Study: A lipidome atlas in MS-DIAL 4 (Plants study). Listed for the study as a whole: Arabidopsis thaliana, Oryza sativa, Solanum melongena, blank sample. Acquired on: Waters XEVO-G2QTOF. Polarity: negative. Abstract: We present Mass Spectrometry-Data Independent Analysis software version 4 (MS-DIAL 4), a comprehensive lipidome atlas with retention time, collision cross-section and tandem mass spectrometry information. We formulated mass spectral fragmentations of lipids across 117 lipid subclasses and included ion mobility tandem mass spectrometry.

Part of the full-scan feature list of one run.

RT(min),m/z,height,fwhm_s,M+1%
9.02,182.8328,2.9e2,2,-
9.02,130.9935,2.4e2,2,-
9.03,693.4483,5.7e2,2,-
9.03,243.9527,2.5e2,3,-
9.04,485.2878,3.1e2,3,-
9.04,112.9994,2.5e2,4,-
9.04,255.8256,4.2e2,2,-
9.04,696.4816,3.1e2,1,-
9.04,160.8911,2.7e2,2,-
9.06,162.8953,3.2e2,2,-
9.06,257.8206,3.1e2,2,-
9.06,320.7245,2.8e2,2,-
9.06,127.0549,5.3e2,1,-
9.06,146.9671,4.8e2,3,-
9.06,187.9454,3.4e2,4,-
9.06,110.0352,2.9e2,2,-
9.07,669.4635,4.1e2,2,-
9.07,102.9305,3.1e2,1,-
9.07,134.0371,3.3e2,2,-
9.08,696.4688,4.2e2,3,-
9.08,257.8182,3.4e2,3,-
9.08,377.2747,3.1e2,2,-
9.09,249.9782,2.9e2,2,-
9.09,322.7179,2.5e2,2,-
9.10,672.4726,4.8e2,4,58
9.10,144.8854,4.4e2,3,-
9.10,162.8911,2.7e2,1,-
9.11,101.9350,4.3e2,2,-
9.11,739.4548,3.5e2,2,-
9.11,187.9412,3.0e2,1,-
9.11,234.8713,2.7e2,2,-
9.11,112.9991,2.6e2,1,-
9.11,107.0254,3.0e2,2,-
9.11,144.9220,2.8e2,4,-
9.12,231.9340,3.8e2,4,-
9.12,137.0341,3.4e2,2,-
9.13,938.5332,5.1e2,2,-
9.13,485.2826,2.7e2,2,-
9.13,219.8444,7.6e2,2,-
9.13,137.0122,2.7e2,2,-
9.13,693.4561,5.3e2,10,-
9.13,201.9584,2.8e2,1,-
9.14,162.8954,4.3e2,2,-
9.14,195.8136,2.9e2,3,-
9.14,672.4668,4.7e2,4,-
9.14,953.5157,4.4e2,1,-
9.14,127.0526,3.3e2,5,-
9.14,139.0053,3.2e2,1,-
9.14,573.5328,2.7e2,1,-
9.15,224.9012,3.4e2,2,-
9.16,110.0377,3.0e2,2,-
9.16,195.8099,2.7e2,4,-
9.16,159.9769,6.8e2,7,-
9.16,144.9263,3.5e2,5,-
9.17,245.9488,4.1e2,3,-
9.17,150.0705,3.8e2,2,-
9.17,694.4506,3.3e2,3,-
9.18,696.4776,4.8e2,5,-
9.18,255.8245,3.3e2,4,-
9.18,123.0570,2.9e2,4,-
9.18,130.0404,2.6e2,3,-
9.19,938.5435,7.3e2,7,-
9.19,951.5126,5.2e2,2,79
9.19,322.7205,2.8e2,3,-
9.20,101.9357,5.2e2,2,-
9.20,134.8935,3.5e2,2,-
9.20,123.0602,3.2e2,2,-
9.20,694.4606,2.6e2,2,-
9.21,669.4633,5.8e2,3,-
9.22,136.0533,3.2e2,2,-
9.22,197.8080,2.8e2,4,-
9.22,112.9985,2.6e2,2,-
9.22,699.4873,2.6e2,2,-
9.23,257.8229,2.5e2,4,-
9.23,937.5338,7.0e2,7,-
9.24,101.9334,6.3e2,2,-
9.24,670.4577,2.9e2,3,-
9.24,124.0530,5.2e2,4,-
9.24,219.8466,4.0e2,2,-
9.24,322.7165,2.5e2,2,-
9.25,245.9468,3.0e2,1,-
9.25,696.4811,2.8e2,2,-
9.25,485.2865,2.6e2,6,-
9.25,148.0547,2.5e2,1,-
9.26,231.9343,3.7e2,6,-
9.26,150.0700,3.0e2,4,-
9.27,939.5335,3.5e2,2,-
9.27,197.8044,2.8e2,2,-
9.28,144.8863,3.2e2,3,-
9.28,187.9448,2.7e2,6,-
9.29,693.4425,4.1e2,2,-
9.29,142.8822,3.9e2,5,-
9.29,699.5041,2.7e2,5,-
9.29,195.8133,2.5e2,8,-
9.29,297.8727,2.4e2,2,-
9.29,187.9409,4.5e2,2,-
9.30,137.0112,4.4e2,2,-
9.30,231.9310,4.3e2,2,-
9.30,148.0526,3.8e2,7,-
9.30,672.4773,2.6e2,2,-
